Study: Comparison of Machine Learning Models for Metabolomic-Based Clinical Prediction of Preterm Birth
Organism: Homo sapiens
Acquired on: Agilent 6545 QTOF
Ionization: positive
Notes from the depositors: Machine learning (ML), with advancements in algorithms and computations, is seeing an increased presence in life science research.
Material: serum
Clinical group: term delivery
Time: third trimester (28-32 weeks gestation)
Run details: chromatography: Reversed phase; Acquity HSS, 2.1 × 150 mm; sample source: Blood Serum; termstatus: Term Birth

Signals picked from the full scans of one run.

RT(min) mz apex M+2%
10.50 459.294 4.1e3 -
10.50 476.320 4.0e3 -
10.51 575.333 9.7e3 5
10.51 161.096 5.7e3 -
10.51 315.135 5.6e3 6
10.53 497.318 3.7e3 -
10.63 365.135 5.5e3 -
10.64 475.304 4.1e3 -
10.65 236.164 4.5e3 -
10.66 421.230 3.6e3 -
10.71 90.507 7.0e3 -
10.77 331.187 1.2e4 -
10.88 379.187 5.4e3 -
10.91 291.228 5.2e3 -
10.92 331.187 1.3e4 -
10.92 495.292 7.9e3 5
10.95 301.140 4.8e4 1
11.03 379.187 6.9e3 -
11.04 331.187 2.8e4 2
11.05 279.156 3.6e3 -
11.07 349.176 1.0e4 -
11.13 327.249 6.0e3 -
11.13 283.223 4.6e3 -
11.13 371.275 3.8e3 -
11.45 313.213 4.9e3 -
11.79 309.202 1.1e4 -
12.05 437.286 3.4e4 2
12.05 367.187 9.4e3 33
12.05 459.267 4.9e3 -
12.17 144.982 8.1e3 -
12.21 329.246 3.8e3 -
12.22 385.166 1.0e4 30
12.24 494.564 4.9e3 -
12.28 352.177 5.3e3 36
12.32 490.351 6.3e3 -
12.37 363.162 6.4e3 12
12.37 305.246 4.4e3 -
12.38 361.166 2.1e4 -
12.44 682.362 2.5e4 4
12.45 184.985 5.2e3 39
12.47 659.286 2.0e4 4
12.49 727.273 6.4e3 5
12.49 337.166 1.6e4 -
12.51 535.396 1.1e4 5
12.51 339.162 4.9e3 -
12.51 557.377 4.0e3 -
12.52 509.380 5.7e3 -
12.54 522.596 1.3e4 4
12.63 184.985 5.2e3 -
12.75 363.182 4.6e3 31
12.87 550.627 1.2e4 6
12.97 561.411 2.9e4 -
12.97 491.369 9.6e3 -
12.97 513.351 4.5e3 -
12.98 583.393 7.9e3 -
13.00 563.428 1.1e5 3
13.00 585.409 3.2e4 3
13.00 607.390 4.3e3 6
13.02 226.951 4.1e3 -
13.09 144.982 5.3e3 -
13.13 513.351 5.4e3 -
13.13 491.370 1.8e4 -
13.15 535.395 3.7e3 -
13.15 492.372 3.6e3 -
13.15 563.428 7.1e4 3
13.15 585.409 2.4e4 3
13.16 607.390 3.5e3 -
13.21 380.208 4.0e3 40
13.70 144.982 8.1e3 -
14.12 423.250 1.4e4 -
14.12 617.474 4.9e3 -
14.12 519.400 3.6e3 -
14.13 425.246 4.1e3 14
14.62 585.269 1.9e4 4
14.63 584.261 5.9e3 -
14.74 338.341 5.3e3 -
14.74 100.956 5.1e3 -
14.74 98.961 1.7e4 -
14.74 99.968 6.1e3 -
14.74 243.884 5.9e3 -
14.75 184.985 3.3e4 -
14.75 201.975 1.6e4 33
14.75 143.959 1.4e4 36
14.75 140.995 4.3e3 -
14.76 69.994 1.1e4 -
14.76 186.981 9.8e3 11
14.76 139.987 4.4e3 -
14.76 90.507 2.6e4 -
14.76 114.956 4.6e3 -
14.76 70.991 4.4e3 -
14.76 284.910 3.6e3 -
14.77 91.504 9.0e3 -
15.81 121.051 2.5e4 -
16.48 922.010 1.9e5 -
16.48 121.051 2.5e4 -
16.92 121.051 2.5e4 -
17.06 923.012 3.4e4 -
17.18 923.012 3.3e4 -
18.26 121.051 2.4e4 -
18.30 923.012 3.3e4 -
